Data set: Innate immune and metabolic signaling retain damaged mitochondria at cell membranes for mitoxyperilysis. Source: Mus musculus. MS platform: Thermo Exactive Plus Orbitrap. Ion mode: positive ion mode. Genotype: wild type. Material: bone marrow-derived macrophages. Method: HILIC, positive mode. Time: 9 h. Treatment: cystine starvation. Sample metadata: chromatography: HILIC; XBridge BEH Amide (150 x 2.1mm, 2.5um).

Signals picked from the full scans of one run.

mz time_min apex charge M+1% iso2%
544.3373 10.93 1.7e6 - - -
575.5018 10.93 9.7e5 1 47 -
880.5876 10.93 8.4e5 1 58 22
734.4941 10.93 6.6e5 1 41 -
863.5604 10.93 6.2e5 1 57 -
288.2889 10.93 5.7e5 - - -
257.1893 10.93 5.4e5 - - -
256.2992 10.93 4.9e5 - - -
505.5214 10.93 4.5e5 - - -
835.5273 10.93 2.7e5 - - -
346.3094 10.93 2.4e5 - - -
816.7013 10.93 2.3e5 - - -
777.5431 10.93 2.2e5 - - -
762.5244 10.97 3.0e6 1 50 15
605.5496 10.97 1.0e6 1 50 -
108.0735 10.97 7.9e5 - - -
214.1699 10.97 7.7e5 - - -
784.5064 10.97 6.6e5 - - -
814.5576 10.97 6.0e5 1 54 -
340.3926 10.97 4.8e5 - - -
859.5272 10.97 3.3e5 1 71 -
852.5550 10.97 2.8e5 - - -
278.1847 11.01 3.0e6 2 25 -
510.3909 11.01 2.6e6 - - -
215.2501 11.01 2.2e6 1 16 -
520.3390 11.01 1.8e6 - - -
577.5176 11.01 1.7e6 1 44 -
812.5393 11.01 1.6e6 - - -
477.4899 11.01 1.2e6 1 32 31
555.3625 11.01 1.0e6 1 39 -
508.3390 11.01 9.9e5 - - -
810.5231 11.01 5.3e5 1 44 -
229.2656 11.01 4.7e5 - - -
549.4869 11.01 3.6e5 - - -
261.1440 11.01 2.7e5 - - -
283.2373 11.01 2.2e5 - - -
858.5189 11.01 2.1e5 - - -
308.2818 11.05 2.1e6 1 21 39
337.3333 11.05 1.2e6 1 23 44
322.2973 11.05 1.1e6 1 23 30
776.5402 11.05 3.3e5 - - -
478.3263 11.05 3.1e5 - - -
122.0711 11.05 2.9e5 - - -
179.0636 11.05 2.5e5 - - -
504.3052 11.09 1.7e6 - - -
212.2369 11.09 4.3e5 - - -
282.1188 11.09 3.6e5 - - -
423.4297 11.09 3.3e5 - - -
516.3053 11.09 3.2e5 - - -
526.2880 11.09 3.0e5 - - -
407.2312 11.09 3.0e5 - - -
420.2264 11.09 2.6e5 - - -
480.3076 11.13 2.6e6 1 29 -
504.3417 11.13 7.5e5 - - -
245.1490 11.13 6.2e5 - - -
269.1376 11.13 5.5e5 - - -
362.1733 11.13 5.0e5 - - -
502.2899 11.13 4.6e5 - - -
191.1428 11.13 4.6e5 - - -
311.1050 11.13 3.9e5 - - -
189.1233 11.13 2.3e5 - - -
480.3439 11.17 1.8e6 - - -
270.3148 11.17 1.4e6 1 22 -
309.3022 11.17 1.0e6 - - -
132.1018 11.17 7.2e5 - - -
294.2661 11.17 6.3e5 - - -
155.1541 11.17 6.1e5 - - -
395.3984 11.17 3.9e5 - - -
311.2992 11.17 3.5e5 - - -
184.1694 11.17 3.0e5 - - -
396.1577 11.17 2.7e5 - - -
196.8649 11.17 2.6e5 - - -
296.2631 11.17 2.3e5 - - -
96.9217 11.17 2.3e5 - - -
466.3282 11.21 2.1e6 - - -
144.0654 11.21 1.1e6 - - -
187.1262 11.21 6.5e5 - - -
314.2316 11.21 3.3e5 - - -
467.1949 11.21 3.2e5 - - -
355.1312 11.21 2.8e5 - - -
223.1072 11.21 2.4e5 - - -
454.2919 11.25 3.1e6 1 21 -
464.3127 11.25 3.1e6 - - -
181.1082 11.25 8.6e5 - - -
161.0919 11.25 4.4e5 - - -
430.3880 11.25 3.1e5 - - -
430.9593 11.25 2.7e5 3 80 -
182.0811 11.25 2.6e5 - - -
246.1595 11.25 2.4e5 - - -
139.1229 11.28 2.4e6 - - -
286.2005 11.28 9.1e5 - - -
546.3530 11.28 7.9e5 - - -
210.1850 11.28 5.5e5 - - -
274.2734 11.28 4.2e5 - - -
138.9064 11.28 3.2e5 - - -
452.2763 11.28 2.8e5 - - -
168.0896 11.28 2.5e5 - - -
168.1260 11.28 2.4e5 - - -
323.4711 11.28 2.1e5 - - -
363.2883 11.32 1.4e6 1 22 -
